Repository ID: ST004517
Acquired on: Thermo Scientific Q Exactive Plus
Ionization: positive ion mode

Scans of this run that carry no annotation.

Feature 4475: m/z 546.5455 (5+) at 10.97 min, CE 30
221.1388 (9999), 199.1255 (5771), 243.1519 (4087), 229.6522 (3191), 251.6652 (3034), 265.1653 (2612), 295.6915 (2272), 221.6409 (2184), 270.8404 (2003), 207.6392 (1837)

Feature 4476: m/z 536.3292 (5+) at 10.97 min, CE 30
221.1388 (9999), 199.1254 (6816), 243.1519 (4411), 265.1653 (2666), 283.1757 (1843), 221.6405 (1798), 199.6271 (1712), 190.1203 (1561), 327.2022 (1442), 309.1917 (1236)

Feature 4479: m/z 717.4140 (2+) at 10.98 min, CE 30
237.0760 (9999), 193.0497 (4624), 133.0860 (3130), 717.4146 (3095), 110.0363 (1970), 149.0236 (1457), 708.9014 (1186), 177.1123 (1088), 281.1022 (945), 238.0793 (890)

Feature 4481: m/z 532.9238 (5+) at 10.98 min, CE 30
221.1387 (9999), 199.1255 (8446), 243.1517 (2983), 265.1651 (2269), 207.0657 (2134), 199.6272 (1804), 283.1756 (1788), 221.6407 (1642), 190.1204 (1473), 327.2023 (1456)

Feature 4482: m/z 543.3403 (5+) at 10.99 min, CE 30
221.1388 (9999), 199.1256 (5746), 243.1520 (3925), 265.1645 (3108), 251.6648 (2242), 229.6520 (2046), 283.1758 (1907), 270.8405 (1827), 199.6273 (1584), 221.6406 (1526)

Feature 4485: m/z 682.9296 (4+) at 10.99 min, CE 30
221.1387 (9999), 678.9261 (9979), 679.1740 (8002), 199.1254 (5698), 682.9373 (5507), 678.6742 (5039), 251.6650 (4475), 243.1520 (3794), 679.4238 (3630), 229.6521 (3012)

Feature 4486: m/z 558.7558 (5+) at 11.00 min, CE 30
221.1388 (9999), 199.1253 (5903), 243.1518 (4253), 552.1467 (4240), 552.3478 (4184), 229.6522 (3654), 251.6652 (3073), 273.6780 (2466), 265.1651 (2444), 551.9469 (2086)

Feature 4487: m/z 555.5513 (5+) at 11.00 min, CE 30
221.1387 (9999), 199.1254 (6923), 243.1518 (4545), 229.6519 (3676), 251.6654 (3645), 273.6777 (3127), 265.1653 (3029), 283.1755 (2245), 221.6407 (2224), 207.6391 (2125)

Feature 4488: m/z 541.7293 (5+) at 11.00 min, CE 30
221.1389 (9999), 199.1255 (8476), 243.1519 (3488), 265.1649 (2798), 283.1757 (1992), 199.6269 (1904), 190.1202 (1763), 327.2019 (1498), 221.6405 (1473), 371.2275 (1312)

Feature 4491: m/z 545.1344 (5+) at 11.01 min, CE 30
221.1388 (9999), 199.1256 (8017), 243.1520 (4067), 265.1648 (3210), 283.1756 (1854), 221.6406 (1514), 327.2022 (1409), 190.1202 (1398), 309.1912 (1338), 199.6274 (1258)

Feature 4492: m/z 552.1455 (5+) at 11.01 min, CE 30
221.1388 (9999), 199.1255 (7148), 243.1518 (4265), 265.1649 (3086), 229.6521 (2780), 251.6652 (2546), 270.8408 (2140), 207.6391 (1822), 283.1754 (1784), 273.6779 (1770)

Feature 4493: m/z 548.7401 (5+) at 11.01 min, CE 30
221.1389 (9999), 199.1255 (5605), 243.1519 (4138), 265.1649 (3986), 229.6522 (2866), 190.1197 (2030), 283.1751 (2015), 251.6643 (1661), 221.6403 (1421), 207.6394 (1410)

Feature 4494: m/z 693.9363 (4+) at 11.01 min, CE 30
689.9316 (9999), 221.1389 (7451), 693.9374 (6363), 690.1831 (6172), 689.6818 (5369), 237.0763 (5079), 199.1254 (4311), 690.4320 (3761), 229.6525 (3433), 251.6653 (3245)

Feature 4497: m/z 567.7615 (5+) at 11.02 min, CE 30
221.1389 (9999), 199.1255 (5829), 560.9529 (5600), 564.3578 (5224), 561.1526 (4846), 243.1518 (3637), 229.6522 (3405), 564.5561 (3342), 251.6648 (3278), 265.1652 (2788)

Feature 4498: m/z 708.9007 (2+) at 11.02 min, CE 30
133.0860 (9999), 237.0762 (9594), 193.0498 (4843), 281.1026 (4189), 177.1123 (4057), 110.0363 (3921), 149.0235 (2239), 221.1386 (2016), 117.0911 (1583), 102.0676 (1384)

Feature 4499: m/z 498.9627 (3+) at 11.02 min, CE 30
193.0497 (9999), 237.0761 (8271), 133.0860 (4585), 149.0236 (2956), 177.1122 (2199), 110.0364 (1648), 238.0793 (1035), 194.0529 (1012), 221.1392 (1008), 739.4288 (904)

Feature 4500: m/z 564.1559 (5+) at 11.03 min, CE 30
221.1388 (9999), 199.1254 (6572), 243.1519 (4831), 229.6522 (3723), 265.1651 (3020), 251.6652 (2654), 273.6778 (2507), 270.8407 (2329), 221.6402 (1825), 283.1754 (1803)

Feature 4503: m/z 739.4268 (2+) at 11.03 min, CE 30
237.0761 (9999), 193.0497 (4343), 739.4283 (3796), 133.0860 (3247), 110.0363 (2052), 149.0236 (1505), 177.1122 (1059), 730.9144 (1053), 281.1025 (1018), 238.0795 (909)

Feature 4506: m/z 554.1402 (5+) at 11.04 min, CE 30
221.1389 (9999), 199.1255 (6528), 243.1519 (4326), 265.1648 (2890), 221.6405 (2041), 283.1756 (1841), 190.1203 (1504), 229.6518 (1481), 327.2020 (1374), 243.6531 (1230)

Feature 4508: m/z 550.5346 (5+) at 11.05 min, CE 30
207.0656 (9999), 221.1388 (9306), 199.1254 (8144), 243.1517 (3701), 265.1648 (2459), 283.1756 (2436), 533.2596 (2290), 199.6270 (2171), 190.1200 (1802), 327.2018 (1726)

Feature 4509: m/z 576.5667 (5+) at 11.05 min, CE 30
221.1387 (9999), 199.1255 (5952), 569.7581 (4563), 573.3631 (4421), 573.1630 (4028), 569.9569 (3469), 243.1517 (3274), 251.6649 (2575), 229.6521 (2472), 569.5565 (2455)

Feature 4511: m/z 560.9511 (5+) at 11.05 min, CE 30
221.1388 (9999), 199.1257 (6938), 243.1520 (4128), 265.1649 (3205), 251.6657 (2627), 229.6518 (2488), 270.8405 (2120), 273.6779 (2047), 221.6406 (1719), 283.1748 (1688)

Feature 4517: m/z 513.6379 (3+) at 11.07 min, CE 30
193.0498 (9999), 237.0761 (7260), 133.0860 (4299), 149.0236 (3205), 177.1124 (1933), 110.0363 (1388), 194.0531 (967), 238.0796 (956), 221.1388 (867), 761.4412 (777)

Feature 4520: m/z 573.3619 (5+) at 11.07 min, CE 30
221.1389 (9999), 199.1257 (5903), 243.1521 (3896), 229.6525 (3440), 251.6654 (3115), 265.1658 (2614), 273.6783 (2383), 207.6393 (2243), 283.1753 (2075), 270.8408 (1942)

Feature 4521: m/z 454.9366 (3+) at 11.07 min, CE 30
110.0364 (9999), 133.0861 (4253), 295.1472 (2086), 281.1024 (1922), 193.0498 (1916), 317.1601 (1874), 177.1123 (1603), 110.5380 (1544), 273.1337 (1483), 325.1290 (1483)

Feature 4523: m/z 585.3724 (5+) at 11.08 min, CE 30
221.1389 (9999), 578.5635 (6908), 581.9683 (6894), 578.7634 (5952), 582.1686 (5151), 229.6521 (3530), 581.7690 (3488), 243.1519 (3320), 251.6654 (2844), 582.3687 (2405)

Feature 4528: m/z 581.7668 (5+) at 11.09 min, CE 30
221.1388 (9999), 243.1519 (3801), 229.6523 (3125), 251.6651 (3022), 273.6785 (2473), 265.1652 (2165), 317.7052 (2030), 207.6387 (1819), 283.1756 (1622), 295.6921 (1533)

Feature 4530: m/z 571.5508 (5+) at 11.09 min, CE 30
221.1388 (9999), 199.1254 (7416), 243.1521 (4353), 265.1650 (3776), 283.1754 (1815), 221.6409 (1756), 229.6519 (1667), 309.1914 (1520), 199.6273 (1460), 270.8402 (1268)

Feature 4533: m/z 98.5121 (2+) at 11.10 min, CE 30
81.0702 (9999), 79.0548 (3991), 87.0044 (2374), 57.9356 (1532), 113.9636 (1383), 55.0550 (1348), 131.9744 (1322), 72.9377 (1084), 88.0045 (1047), 71.0498 (968)

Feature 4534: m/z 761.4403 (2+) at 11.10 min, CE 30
237.0764 (9999), 761.4420 (4331), 193.0499 (4133), 133.0861 (3606), 110.0364 (2712), 281.1026 (2678), 149.0237 (1833), 177.1125 (1202), 752.9279 (1175), 238.0797 (874)

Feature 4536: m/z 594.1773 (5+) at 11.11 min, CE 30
221.1391 (9999), 207.0659 (5502), 590.7742 (5068), 587.5690 (4323), 587.3691 (3776), 243.1522 (3693), 590.9730 (3610), 229.6523 (2727), 265.1649 (2646), 587.1697 (2478)

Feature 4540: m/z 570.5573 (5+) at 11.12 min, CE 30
221.1391 (9999), 199.1257 (6620), 243.1516 (3813), 265.1652 (2578), 567.1526 (2452), 283.1761 (2219), 567.3546 (1911), 207.6398 (1670), 199.6285 (1659), 229.6522 (1604)

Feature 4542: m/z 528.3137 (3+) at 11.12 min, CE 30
237.0763 (9999), 193.0499 (7846), 133.0861 (4130), 149.0238 (2676), 110.0364 (1877), 177.1125 (1852), 238.0798 (1230), 221.1390 (959), 194.0533 (817), 665.4218 (764)

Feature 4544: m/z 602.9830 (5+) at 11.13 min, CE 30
221.1388 (9999), 599.5782 (6030), 596.1736 (5786), 599.7787 (5375), 243.1519 (3630), 596.3733 (3603), 599.9787 (3034), 599.3789 (3017), 229.6521 (3015), 251.6651 (2768)

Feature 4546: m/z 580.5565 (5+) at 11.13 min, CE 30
221.1389 (9999), 199.1256 (6572), 243.1521 (4863), 265.1653 (2937), 575.8569 (2007), 283.1759 (1981), 251.6656 (1974), 229.6524 (1971), 575.6072 (1925), 221.6403 (1777)

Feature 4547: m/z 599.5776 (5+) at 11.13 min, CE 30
221.1389 (9999), 243.1517 (4065), 229.6523 (3457), 251.6651 (3098), 273.6781 (2734), 265.1654 (2585), 295.6916 (2405), 207.6391 (2355), 300.1914 (2003), 285.5156 (1771)

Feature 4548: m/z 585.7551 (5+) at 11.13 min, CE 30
221.1390 (9999), 243.1521 (3877), 265.1650 (3174), 283.1756 (1985), 221.6405 (1520), 327.2028 (1415), 371.2288 (1136), 415.2553 (1127), 243.6541 (1094), 309.1925 (1094)

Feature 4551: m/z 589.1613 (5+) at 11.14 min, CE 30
221.1390 (9999), 243.1520 (4621), 265.1650 (4182), 283.1751 (2036), 327.2010 (1627), 251.6653 (1571), 221.6405 (1531), 243.6538 (1460), 229.6534 (1297), 309.1917 (1274)

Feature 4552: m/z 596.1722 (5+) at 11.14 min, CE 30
221.1390 (9999), 243.1521 (4174), 265.1648 (2751), 593.5684 (2649), 251.6649 (2434), 229.6519 (2352), 470.2659 (2252), 283.1757 (2174), 471.2693 (1828), 273.6780 (1804)

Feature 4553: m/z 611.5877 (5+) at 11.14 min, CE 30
221.1389 (9999), 608.3844 (9154), 608.5845 (6816), 604.9786 (6469), 605.1794 (5580), 608.1845 (3942), 608.7849 (3518), 243.1522 (3315), 251.6655 (3088), 604.7790 (3088)

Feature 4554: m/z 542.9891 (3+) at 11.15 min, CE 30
237.0763 (9999), 193.0499 (9755), 133.0861 (5239), 149.0237 (3193), 177.1124 (2429), 238.0796 (1232), 221.1388 (1229), 194.0533 (1113), 687.4329 (915), 281.1027 (717)

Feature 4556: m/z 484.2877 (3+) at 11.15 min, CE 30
110.0364 (9999), 133.0861 (4262), 281.1025 (2214), 193.0500 (1774), 325.1292 (1774), 177.1125 (1638), 110.5381 (1329), 237.0765 (1161), 369.1557 (1129), 317.1603 (1038)

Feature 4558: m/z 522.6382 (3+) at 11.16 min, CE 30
237.0763 (9999), 133.0862 (8979), 193.0499 (7006), 177.1123 (3989), 110.0364 (3901), 149.0239 (3112), 221.1387 (1953), 199.1256 (1835), 281.1022 (1462), 409.1837 (1078)

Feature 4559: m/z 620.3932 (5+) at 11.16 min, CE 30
221.1390 (9999), 617.1906 (9887), 617.3899 (8959), 613.7850 (4882), 613.9846 (4294), 616.9893 (4226), 617.5902 (4133), 243.1520 (3420), 613.5856 (3254), 229.6521 (2859)

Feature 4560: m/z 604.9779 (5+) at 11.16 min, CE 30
221.1390 (9999), 243.1520 (3928), 480.2162 (3552), 265.1649 (3086), 229.6522 (2715), 251.6649 (2583), 303.1712 (2267), 602.1755 (2192), 602.3744 (2021), 273.6780 (2014)

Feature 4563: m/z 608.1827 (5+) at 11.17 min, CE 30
221.1390 (9999), 243.1522 (3296), 229.6525 (3037), 265.0712 (2881), 591.3600 (2223), 283.1760 (2148), 251.6652 (1983), 273.6774 (1852), 265.1656 (1726), 327.2025 (1665)

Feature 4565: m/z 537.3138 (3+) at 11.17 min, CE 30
237.0764 (9999), 193.0499 (6220), 133.0861 (4670), 149.0237 (2575), 177.1124 (2269), 238.0800 (1164), 221.1389 (1058), 281.1023 (950), 199.1255 (770), 243.1525 (602)

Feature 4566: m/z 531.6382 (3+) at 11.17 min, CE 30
237.0764 (9999), 133.0861 (5190), 193.0500 (5034), 177.1124 (2636), 149.0238 (2431), 110.0365 (2269), 221.1389 (1560), 238.0796 (969), 281.1023 (869), 199.1256 (807)

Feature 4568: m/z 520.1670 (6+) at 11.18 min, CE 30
221.1391 (9999), 243.1522 (4455), 265.1650 (2629), 229.6528 (2527), 251.6655 (1964), 283.1760 (1830), 221.6406 (1828), 237.0768 (1759), 273.6785 (1727), 503.3081 (1706)

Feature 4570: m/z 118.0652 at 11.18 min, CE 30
67.7923 (9999), 97.4246 (7519), 67.7962 (3816), 81.8722 (1492), 56.0393 (1478), 97.4377 (1473)

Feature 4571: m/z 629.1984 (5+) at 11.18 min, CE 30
625.9943 (9999), 221.1391 (8222), 626.1948 (7719), 625.7950 (5024), 622.5886 (4668), 626.3949 (4260), 622.7910 (4211), 622.3890 (3059), 243.1523 (2939), 229.6525 (2319)

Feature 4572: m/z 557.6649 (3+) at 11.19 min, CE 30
237.0763 (9999), 193.0499 (7304), 133.0861 (4006), 149.0238 (2693), 177.1125 (1914), 238.0798 (1055), 709.4475 (1029), 221.1389 (797), 281.1026 (724), 194.0533 (660)

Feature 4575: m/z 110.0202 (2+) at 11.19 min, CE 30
181.8358 (9999), 94.5278 (9887), 120.1117 (9691), 70.9707 (9462), 152.1208 (8915)

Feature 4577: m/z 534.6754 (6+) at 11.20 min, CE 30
221.1388 (9999), 243.1519 (3999), 229.6525 (2788), 251.6653 (2690), 265.1651 (2583), 221.6404 (2001), 273.6776 (1843), 283.1761 (1682), 237.0759 (1565), 608.3821 (1428)

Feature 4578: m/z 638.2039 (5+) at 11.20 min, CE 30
634.8000 (9999), 221.1389 (8095), 634.9996 (6601), 638.2068 (3986), 631.3954 (3779), 635.2014 (3686), 634.6008 (3391), 243.1518 (3083), 631.5949 (3066), 631.1936 (2416)

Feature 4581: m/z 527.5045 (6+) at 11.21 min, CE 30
221.1389 (9999), 237.0761 (7929), 243.1519 (4182), 265.1650 (3032), 281.1030 (2500), 283.1759 (2013), 466.9334 (1792), 251.6646 (1791), 239.1031 (1522), 472.6086 (1505)

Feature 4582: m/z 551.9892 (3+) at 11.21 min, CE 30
237.0762 (9999), 193.0498 (5859), 133.0860 (5654), 177.1123 (2712), 149.0236 (2575), 281.1028 (1356), 221.1387 (1330), 238.0796 (1172), 199.1253 (785), 124.0807 (593)

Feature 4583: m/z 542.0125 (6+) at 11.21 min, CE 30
237.0763 (9999), 243.1520 (5082), 229.6523 (4411), 265.1653 (3840), 251.6651 (3672), 295.6913 (2190), 273.6792 (2032), 536.5069 (2031), 353.2179 (2027), 283.1758 (1944)

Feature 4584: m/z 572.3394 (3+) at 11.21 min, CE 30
237.0762 (9999), 193.0498 (7914), 133.0860 (4821), 149.0236 (3176), 177.1124 (2350), 731.4600 (1153), 238.0796 (1145), 221.1388 (1005), 281.1023 (803), 194.0532 (784)

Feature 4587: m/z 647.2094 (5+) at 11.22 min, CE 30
643.8062 (9999), 643.6059 (8368), 644.0052 (6030), 647.2109 (5849), 643.4055 (4628), 640.3994 (4484), 243.1520 (3723), 640.1999 (3574), 265.1651 (3342), 644.2063 (2756)

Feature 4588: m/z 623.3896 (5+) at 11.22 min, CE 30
221.1388 (9999), 619.9863 (4658), 619.8847 (3659), 243.1521 (3266), 619.6331 (3137), 620.1965 (2807), 265.1646 (2274), 251.6649 (2201), 620.3824 (2120), 283.1750 (2038)

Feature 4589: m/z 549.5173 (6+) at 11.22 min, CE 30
243.1519 (9999), 543.8436 (6889), 229.6522 (6391), 265.1653 (5815), 251.6647 (5571), 544.0105 (4726), 295.6915 (4628), 283.1758 (4414), 273.6783 (4260), 309.1911 (3960)

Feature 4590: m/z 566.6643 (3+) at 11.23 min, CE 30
237.0762 (9999), 193.0498 (5673), 133.0861 (4821), 149.0237 (2380), 177.1124 (2346), 238.0795 (1032), 221.1389 (1028), 281.1025 (873), 199.1258 (703), 124.0809 (667)

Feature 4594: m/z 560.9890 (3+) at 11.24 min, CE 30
237.0764 (9999), 133.0861 (8051), 193.0499 (5092), 177.1125 (4118), 149.0237 (2724), 221.1390 (2275), 199.1256 (1499), 281.1028 (1343), 124.0809 (1191), 238.0795 (1125)

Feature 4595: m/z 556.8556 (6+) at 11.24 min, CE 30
237.0765 (9999), 243.1519 (4968), 265.1653 (3816), 551.3474 (3349), 229.6525 (3134), 251.6658 (3132), 551.1805 (2890), 273.6777 (2524), 283.1755 (2519), 281.1029 (2203)

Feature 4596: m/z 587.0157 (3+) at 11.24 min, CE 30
237.0763 (9999), 193.0498 (7817), 133.0860 (4787), 149.0237 (2842), 177.1124 (2135), 753.4731 (1071), 238.0796 (1037), 221.1389 (996), 281.1028 (843), 753.9751 (713)

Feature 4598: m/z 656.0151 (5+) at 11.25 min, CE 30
243.1517 (9999), 652.4108 (9970), 265.1652 (7695), 652.6093 (7626), 652.8082 (6137), 656.0141 (5976), 649.0012 (5263), 283.1757 (5146), 649.2061 (4296), 251.6650 (4274)

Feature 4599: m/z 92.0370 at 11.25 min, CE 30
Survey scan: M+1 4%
52.0189 (9999), 89.0023 (6323), 59.9310 (2627)

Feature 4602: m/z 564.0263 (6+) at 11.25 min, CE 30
243.1519 (9999), 265.1651 (7192), 251.6652 (6152), 558.6873 (5312), 558.5214 (4480), 283.1751 (4379), 273.6779 (3808), 558.3527 (3759), 295.6914 (3674), 353.2175 (3589)

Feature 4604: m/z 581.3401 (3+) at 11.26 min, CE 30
237.0761 (9999), 133.0860 (5839), 193.0498 (5776), 177.1124 (2580), 149.0236 (2441), 221.1387 (1412), 281.1024 (1379), 238.0796 (1122), 124.0808 (679), 199.1255 (664)

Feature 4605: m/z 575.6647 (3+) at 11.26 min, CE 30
237.0763 (9999), 133.0860 (8817), 177.1124 (4736), 193.0498 (4619), 221.1389 (2529), 149.0237 (2378), 199.1255 (1531), 281.1026 (1354), 124.0808 (1283), 243.1520 (1123)

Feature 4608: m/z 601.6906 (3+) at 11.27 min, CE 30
237.0763 (9999), 193.0498 (6801), 133.0861 (4255), 149.0237 (2450), 177.1124 (2085), 775.4858 (1267), 221.1390 (1030), 238.0797 (965), 281.1027 (807), 775.9876 (740)

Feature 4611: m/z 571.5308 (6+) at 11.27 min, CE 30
237.0766 (9999), 243.1521 (5361), 265.1653 (4101), 566.0232 (3403), 251.6653 (2649), 283.1760 (2406), 353.2177 (1994), 281.1028 (1952), 309.1915 (1843), 531.3110 (1767)

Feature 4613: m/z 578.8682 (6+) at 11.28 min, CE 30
243.1520 (9999), 265.1652 (6625), 573.3620 (5766), 251.6651 (4875), 283.1755 (4348), 573.1945 (4262), 576.0327 (4047), 573.0320 (3972), 327.2018 (3742), 353.2180 (3527)

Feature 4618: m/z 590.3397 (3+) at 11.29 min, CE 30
133.0862 (9999), 237.0764 (7426), 177.1125 (5600), 193.0500 (3371), 221.1390 (2993), 124.0808 (1968), 199.1258 (1904), 149.0236 (1440), 155.0994 (1250), 146.0941 (1228)

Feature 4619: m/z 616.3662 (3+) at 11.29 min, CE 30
237.0764 (9999), 193.0499 (6015), 133.0861 (3942), 149.0237 (2185), 177.1125 (1925), 797.4995 (1454), 238.0799 (1055), 798.0011 (969), 281.1027 (956), 221.1388 (921)

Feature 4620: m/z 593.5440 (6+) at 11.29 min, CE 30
265.1653 (9999), 588.0363 (8238), 587.8708 (7293), 283.1761 (7040), 590.8758 (6781), 251.6656 (6358), 590.7068 (6296), 273.6790 (5650), 309.1909 (4940), 295.6927 (4888)

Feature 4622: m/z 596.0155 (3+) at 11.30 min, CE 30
133.0861 (9999), 177.1125 (5698), 237.0764 (5102), 193.0500 (3069), 345.1815 (2832), 221.1390 (2798), 470.2664 (2724), 199.1255 (1893), 124.0809 (1798), 149.0238 (1618)

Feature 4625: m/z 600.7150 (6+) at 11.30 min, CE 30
598.2118 (9999), 595.2086 (9315), 265.1653 (8793), 251.6653 (7934), 775.4882 (7665), 281.1030 (7621), 598.0482 (7543), 273.6790 (6284), 595.3726 (6166), 596.0173 (5991)

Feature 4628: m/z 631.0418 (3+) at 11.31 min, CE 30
237.0764 (9999), 193.0499 (5659), 133.0861 (4055), 177.1125 (2077), 149.0238 (1929), 819.5127 (1334), 238.0798 (1039), 281.1028 (1014), 820.0145 (964), 221.1390 (946)

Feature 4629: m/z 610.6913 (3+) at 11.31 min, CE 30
237.0765 (9999), 133.0862 (9765), 193.0499 (5039), 177.1125 (4931), 149.0238 (2590), 221.1390 (2578), 281.1028 (1832), 199.1259 (1568), 238.0799 (1321), 146.0939 (1123)

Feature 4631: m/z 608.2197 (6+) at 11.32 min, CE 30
605.3840 (9999), 265.1654 (6225), 605.5471 (5429), 602.7120 (5014), 602.8770 (4716), 251.6652 (4680), 602.5468 (4658), 273.6784 (3950), 591.3638 (3706), 283.1761 (3581)

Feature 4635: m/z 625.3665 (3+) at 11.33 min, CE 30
237.0764 (9999), 133.0861 (7343), 193.0500 (4746), 177.1125 (4289), 221.1391 (2192), 149.0238 (1991), 281.1026 (1433), 199.1256 (1254), 243.1522 (1088), 238.0796 (975)

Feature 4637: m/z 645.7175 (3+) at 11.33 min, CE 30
237.0764 (9999), 193.0500 (5844), 133.0861 (4365), 177.1125 (2306), 149.0237 (2110), 841.5259 (1361), 221.1390 (1152), 645.7189 (1120), 180.1022 (1083), 238.0797 (1066)

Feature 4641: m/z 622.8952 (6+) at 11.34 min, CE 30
620.0602 (9999), 265.1651 (9198), 283.1758 (6181), 617.3892 (6142), 620.2271 (5058), 620.3939 (4765), 617.2208 (4233), 285.5157 (4165), 353.2170 (4128), 309.1926 (3911)

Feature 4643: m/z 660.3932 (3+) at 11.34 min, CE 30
237.0763 (9999), 193.0499 (6699), 149.0237 (2406), 177.1124 (2218), 238.0797 (1216), 281.1026 (1150), 864.0392 (1027), 221.1388 (954), 660.3955 (859), 655.0537 (820)

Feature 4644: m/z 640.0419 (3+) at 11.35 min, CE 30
237.0762 (9999), 133.0860 (7812), 193.0498 (4709), 177.1124 (4477), 221.1388 (2463), 180.1022 (2401), 149.0237 (2219), 281.1023 (1575), 347.1610 (1476), 199.1257 (1295)

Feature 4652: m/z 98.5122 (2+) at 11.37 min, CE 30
81.0703 (9999), 79.0546 (3431), 57.9355 (2493), 72.9377 (2273), 87.0044 (2075), 70.0659 (1734), 113.9634 (1716), 55.0552 (1139), 57.0343 (1089), 131.9746 (1026)

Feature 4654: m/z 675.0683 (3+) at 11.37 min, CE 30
237.0764 (9999), 193.0500 (5258), 177.1125 (2573), 149.0238 (2005), 675.0696 (1765), 885.5521 (1313), 221.1391 (1269), 281.1028 (1240), 238.0797 (1087), 886.0532 (808)

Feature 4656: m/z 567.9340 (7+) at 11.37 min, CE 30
283.1760 (9999), 273.6776 (8603), 317.7054 (8329), 327.2019 (7841), 353.2172 (6620), 285.5160 (5805), 281.1034 (5541), 309.1929 (5380), 325.1281 (5097), 371.2290 (5029)

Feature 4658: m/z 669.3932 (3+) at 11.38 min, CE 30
237.0764 (9999), 193.0500 (5219), 177.1125 (4536), 221.1389 (2590), 149.0238 (2175), 281.1028 (1911), 199.1258 (1575), 238.0799 (1360), 229.6525 (1003), 243.1520 (991)

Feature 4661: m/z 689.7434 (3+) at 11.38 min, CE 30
237.0763 (9999), 193.0499 (4895), 177.1124 (2373), 689.7445 (1931), 149.0237 (1783), 281.1027 (1343), 221.1388 (1334), 907.5656 (1068), 238.0796 (951), 684.4022 (815)

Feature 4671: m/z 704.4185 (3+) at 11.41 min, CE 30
237.0764 (9999), 193.0499 (4543), 177.1124 (2768), 704.4207 (2524), 281.1027 (2192), 149.0237 (1688), 221.1390 (1472), 698.7452 (1214), 699.0790 (1091), 929.5791 (1080)

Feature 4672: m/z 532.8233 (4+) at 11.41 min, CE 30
237.0765 (9999), 193.0500 (7319), 177.1125 (4148), 149.0238 (2915), 221.1391 (2121), 281.1029 (1726), 325.1291 (1446), 199.1257 (1357), 704.7556 (1235), 238.0795 (1167)

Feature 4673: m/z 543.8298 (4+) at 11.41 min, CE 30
237.0765 (9999), 193.0499 (7538), 177.1125 (3686), 221.1390 (1722), 719.4291 (1461), 199.1257 (1335), 238.0798 (1301), 281.1020 (810), 194.0534 (787), 243.1522 (778)

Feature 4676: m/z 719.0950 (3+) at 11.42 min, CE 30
237.0764 (9999), 193.0500 (5126), 177.1126 (2329), 149.0238 (2192), 281.1028 (2084), 719.0948 (2043), 238.0797 (1219), 325.1291 (1074), 221.1390 (1067), 713.7559 (949)

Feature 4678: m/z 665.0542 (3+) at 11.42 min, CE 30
237.0762 (9999), 193.0498 (6620), 177.1124 (3557), 149.0236 (2925), 281.1022 (2761), 325.1281 (1589), 221.1387 (1559), 238.0793 (1077), 665.0546 (1033), 369.1543 (893)

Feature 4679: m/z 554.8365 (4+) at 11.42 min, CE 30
237.0763 (9999), 193.0498 (7284), 177.1125 (3391), 221.1389 (1700), 238.0797 (1402), 281.1025 (1302), 734.1052 (1146), 199.1255 (1010), 325.1288 (910), 194.0533 (809)

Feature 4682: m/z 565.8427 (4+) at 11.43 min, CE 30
237.0763 (9999), 193.0498 (7519), 177.1124 (3938), 221.1389 (2096), 199.1255 (1246), 238.0797 (1198), 748.7819 (1131), 281.1025 (882), 748.4459 (782), 243.1517 (690)

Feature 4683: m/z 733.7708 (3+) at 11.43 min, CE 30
237.0762 (9999), 193.0498 (5424), 733.7704 (2981), 281.1024 (2578), 177.1124 (2441), 325.1288 (1517), 728.4290 (1333), 238.0795 (1234), 221.1386 (989), 728.0958 (910)
